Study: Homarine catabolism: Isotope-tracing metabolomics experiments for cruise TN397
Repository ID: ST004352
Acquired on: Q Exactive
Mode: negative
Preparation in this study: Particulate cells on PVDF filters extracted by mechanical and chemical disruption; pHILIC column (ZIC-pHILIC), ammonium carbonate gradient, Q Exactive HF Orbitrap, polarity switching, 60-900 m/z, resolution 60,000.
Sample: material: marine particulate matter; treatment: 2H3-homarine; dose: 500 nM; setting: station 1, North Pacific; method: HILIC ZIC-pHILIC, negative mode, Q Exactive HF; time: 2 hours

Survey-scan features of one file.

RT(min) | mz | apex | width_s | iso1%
23.47 | 117.928 | 4.1e4 | 14 | -
23.48 | 108.019 | 4.8e5 | 13 | -
23.50 | 161.083 | 4.4e4 | 17 | -
23.50 | 218.068 | 4.0e4 | 7 | -
23.51 | 111.019 | 3.9e5 | 14 | -
23.51 | 117.020 | 7.4e4 | 8 | -
23.51 | 194.057 | 5.9e4 | 16 | -
23.51 | 181.072 | 4.8e4 | 7 | -
23.51 | 203.093 | 4.7e4 | 13 | -
23.51 | 147.056 | 4.4e4 | 10 | -
23.51 | 184.072 | 4.1e4 | 7 | -
23.51 | 162.078 | 4.0e4 | 13 | -
23.53 | 146.054 | 5.4e4 | 7 | -
23.53 | 143.035 | 4.1e4 | 7 | -
23.54 | 100.039 | 1.4e5 | 33 | -
23.54 | 174.940 | 5.4e4 | 24 | -
23.56 | 76.969 | 7.7e4 | 18 | -
23.56 | 157.011 | 5.7e4 | 16 | -
23.57 | 61.998 | 1.1e5 | 42 | -
23.57 | 214.079 | 7.2e4 | 38 | -
23.59 | 74.024 | 5.1e5 | 31 | -
23.59 | 94.992 | 3.4e5 | 53 | -
23.59 | 139.062 | 5.7e4 | 22 | -
23.59 | 124.055 | 4.0e4 | 11 | -
23.64 | 143.070 | 5.8e4 | 23 | -
23.64 | 117.029 | 4.0e4 | 14 | -
23.65 | 191.093 | 5.4e4 | 8 | -
23.67 | 121.040 | 5.4e5 | 21 | -
23.67 | 61.009 | 1.2e5 | 28 | -
23.67 | 124.014 | 7.1e4 | 10 | -
23.67 | 228.070 | 6.1e4 | 117 | -
23.67 | 138.913 | 4.7e4 | 54 | -
23.67 | 122.071 | 4.3e4 | 14 | -
23.68 | 113.035 | 5.1e5 | 21 | -
23.68 | 116.034 | 1.2e5 | 33 | -
23.68 | 61.037 | 7.8e4 | 16 | -
23.68 | 214.081 | 6.7e4 | 14 | -
23.68 | 207.088 | 6.0e4 | 23 | -
23.68 | 165.030 | 5.4e4 | 7 | -
23.68 | 185.046 | 5.0e4 | 15 | -
23.68 | 200.057 | 4.8e4 | 8 | -
23.68 | 155.035 | 4.7e4 | 7 | -
23.68 | 144.019 | 4.7e4 | 14 | -
23.71 | 198.078 | 5.4e4 | 12 | -
23.71 | 215.010 | 4.3e4 | 7 | -
23.73 | 132.983 | 4.9e5 | 64 | -
23.73 | 207.953 | 7.2e4 | 82 | -
23.73 | 112.984 | 4.9e4 | 25 | -
23.73 | 165.066 | 4.1e4 | 11 | -
23.75 | 105.045 | 5.4e5 | 24 | -
23.76 | 115.075 | 3.6e5 | 152 | -
23.76 | 164.065 | 4.6e4 | 13 | -
23.78 | 124.014 | 8.2e4 | 9 | -
23.78 | 164.057 | 4.0e4 | 9 | -
23.79 | 61.001 | 4.2e5 | 18 | -
23.79 | 112.003 | 1.7e5 | 8 | -
23.79 | 85.040 | 1.5e5 | 17 | -
23.79 | 144.056 | 1.3e5 | 27 | -
23.79 | 192.077 | 5.9e4 | 6 | -
23.79 | 204.089 | 4.6e4 | 9 | -
23.79 | 119.060 | 4.6e4 | 7 | -
23.79 | 158.071 | 4.0e4 | 16 | -
23.84 | 174.940 | 5.9e4 | 19 | -
23.84 | 146.054 | 5.5e4 | 12 | -
23.85 | 84.019 | 3.4e5 | 24 | -
23.85 | 121.051 | 3.1e5 | 36 | -
23.85 | 118.004 | 7.0e4 | 15 | -
23.85 | 200.057 | 4.8e4 | 5 | -
23.85 | 174.078 | 4.4e4 | 13 | -
23.87 | 61.027 | 9.8e4 | 28 | -
23.87 | 199.062 | 6.9e4 | 24 | -
23.87 | 163.051 | 6.9e4 | 17 | -
23.87 | 109.015 | 6.6e4 | 9 | -
23.87 | 142.025 | 6.0e4 | 9 | -
23.89 | 161.082 | 5.6e4 | 25 | -
23.89 | 114.030 | 5.0e4 | 15 | -
23.89 | 164.057 | 4.1e4 | 11 | -
23.90 | 214.081 | 1.0e5 | 12 | -
23.90 | 61.036 | 1.0e5 | 46 | -
23.90 | 99.044 | 4.9e4 | 40 | -
23.92 | 129.055 | 9.9e4 | 55 | -
23.92 | 61.010 | 8.8e4 | 6 | -
23.92 | 68.024 | 6.2e4 | 31 | -
23.93 | 115.003 | 5.4e4 | 20 | -
23.93 | 138.913 | 5.3e4 | 24 | -
23.93 | 98.043 | 5.0e4 | 25 | -
23.95 | 61.009 | 1.6e5 | 36 | -
23.95 | 83.993 | 8.6e4 | 70 | -
23.95 | 103.014 | 5.8e4 | 18 | -
23.95 | 121.059 | 4.9e4 | 10 | -
23.95 | 141.049 | 4.1e4 | 10 | -
23.97 | 137.046 | 1.8e5 | 10 | -
23.97 | 206.068 | 6.9e4 | 63 | -
23.97 | 171.040 | 5.5e4 | 17 | -
23.98 | 141.030 | 2.5e5 | 24 | -
23.98 | 184.062 | 6.2e4 | 32 | -
24.00 | 61.004 | 1.0e5 | 20 | -
24.00 | 90.018 | 6.5e4 | 18 | -
24.00 | 158.046 | 6.1e4 | 23 | -
24.00 | 218.068 | 6.1e4 | 35 | -
24.00 | 230.068 | 4.7e4 | 7 | -
24.01 | 87.044 | 3.4e5 | 126 | -
24.03 | 101.060 | 2.4e5 | 153 | -
24.03 | 61.036 | 9.8e4 | 41 | -
24.03 | 174.030 | 4.5e4 | 13 | -
24.05 | 151.050 | 2.0e5 | 28 | -
24.05 | 129.091 | 1.5e5 | 81 | -
24.05 | 124.014 | 1.1e5 | 15 | -
24.05 | 156.056 | 5.3e4 | 4 | -
24.05 | 158.072 | 4.8e4 | 9 | -
24.08 | 115.050 | 1.4e5 | 18 | -
24.08 | 192.041 | 7.3e4 | 14 | -
24.08 | 200.057 | 7.0e4 | 23 | -
24.08 | 109.014 | 6.8e4 | 7 | -
24.08 | 124.058 | 6.6e4 | 7 | -
24.08 | 197.068 | 6.6e4 | 30 | -
24.09 | 126.066 | 5.6e4 | 12 | -
24.11 | 72.992 | 5.2e5 | 29 | -
24.11 | 124.014 | 1.1e5 | 8 | -
24.11 | 216.089 | 8.7e4 | 54 | -
24.11 | 162.078 | 6.0e4 | 10 | -
24.11 | 163.025 | 4.2e4 | 7 | -
24.12 | 123.030 | 1.3e5 | 37 | -
24.12 | 192.077 | 7.1e4 | 46 | -
24.12 | 191.093 | 6.3e4 | 23 | -
24.12 | 226.878 | 5.1e4 | 21 | -
24.14 | 61.027 | 1.1e5 | 56 | -
24.14 | 61.988 | 1.0e5 | 4 | -
24.14 | 184.062 | 5.1e4 | 21 | -
24.14 | 143.035 | 4.6e4 | 5 | -
24.15 | 188.046 | 5.7e4 | 12 | -
24.15 | 176.082 | 5.6e4 | 4 | -
24.15 | 146.054 | 4.8e4 | 25 | -
24.17 | 87.008 | 4.5e5 | 62 | -
24.17 | 121.029 | 3.0e5 | 99 | -
24.17 | 112.022 | 6.4e4 | 7 | -
24.17 | 119.060 | 6.2e4 | 12 | -
24.17 | 116.079 | 4.3e4 | 9 | -
24.18 | 207.088 | 9.0e4 | 30 | -
24.18 | 106.016 | 7.5e4 | 10 | -
24.18 | 91.039 | 7.1e4 | 62 | -
24.18 | 147.055 | 7.0e4 | 24 | -
24.18 | 109.023 | 6.5e4 | 20 | -
24.20 | 140.046 | 5.4e5 | 38 | -
24.20 | 134.071 | 1.3e5 | 53 | -
24.20 | 61.037 | 8.2e4 | 27 | -
24.20 | 112.984 | 5.9e4 | 15 | -
24.22 | 115.075 | 3.5e5 | 23 | -
24.22 | 61.002 | 2.3e5 | 4 | -
24.22 | 102.988 | 8.1e4 | 46 | -
24.22 | 198.078 | 6.0e4 | 4 | -
24.22 | 179.046 | 5.6e4 | 11 | -
24.22 | 144.019 | 5.6e4 | 18 | -
24.22 | 227.057 | 4.9e4 | 15 | -
24.22 | 108.008 | 4.9e4 | 23 | -
24.22 | 215.057 | 4.8e4 | 11 | -
24.23 | 220.084 | 6.0e4 | 55 | -
24.23 | 120.027 | 5.9e4 | 9 | -
24.23 | 185.046 | 5.4e4 | 18 | -
24.25 | 123.008 | 7.4e4 | 23 | -
24.25 | 187.930 | 7.0e4 | 13 | -
24.25 | 124.059 | 6.3e4 | 10 | -
24.26 | 103.014 | 6.4e4 | 28 | -
24.28 | 112.998 | 1.9e5 | 33 | -
24.28 | 176.065 | 5.9e4 | 19 | -
24.28 | 99.044 | 5.5e4 | 13 | -
24.30 | 113.023 | 9.3e4 | 17 | -
24.30 | 188.954 | 5.7e4 | 14 | -
24.31 | 151.025 | 8.4e4 | 17 | -
24.31 | 115.003 | 6.0e4 | 18 | -
24.33 | 71.024 | 6.6e4 | 7 | -
24.33 | 84.044 | 6.6e4 | 51 | -
24.34 | 138.030 | 5.3e5 | 70 | -
24.34 | 138.038 | 9.8e4 | 12 | -
24.34 | 153.041 | 9.2e4 | 39 | -
24.34 | 85.998 | 5.8e4 | 8 | -
24.36 | 104.034 | 6.2e4 | 25 | -
24.36 | 84.021 | 5.6e4 | 21 | -
24.36 | 81.008 | 5.2e4 | 8 | -
24.37 | 204.089 | 8.1e4 | 15 | -
24.37 | 144.019 | 7.1e4 | 38 | -
24.37 | 142.050 | 5.1e4 | 14 | -
24.37 | 272.924 | 4.9e4 | 8 | -
24.39 | 82.040 | 5.0e5 | 101 | -
24.39 | 124.014 | 1.8e5 | 19 | -
24.39 | 143.045 | 1.8e5 | 45 | -
24.39 | 122.024 | 1.4e5 | 64 | -
24.39 | 61.009 | 1.2e5 | 22 | -
24.39 | 140.034 | 9.5e4 | 41 | -
24.39 | 112.022 | 8.4e4 | 34 | -
24.39 | 103.039 | 7.6e4 | 93 | -
24.39 | 188.954 | 5.9e4 | 15 | -
24.39 | 185.010 | 5.0e4 | 13 | -
24.40 | 94.004 | 3.4e5 | 46 | -
24.40 | 67.029 | 3.2e5 | 70 | -
24.40 | 112.998 | 2.3e5 | 40 | -
24.40 | 126.019 | 2.0e5 | 65 | -
24.40 | 71.013 | 2.0e5 | 70 | -
24.40 | 138.019 | 1.1e5 | 83 | -
24.40 | 214.082 | 9.8e4 | 14 | -
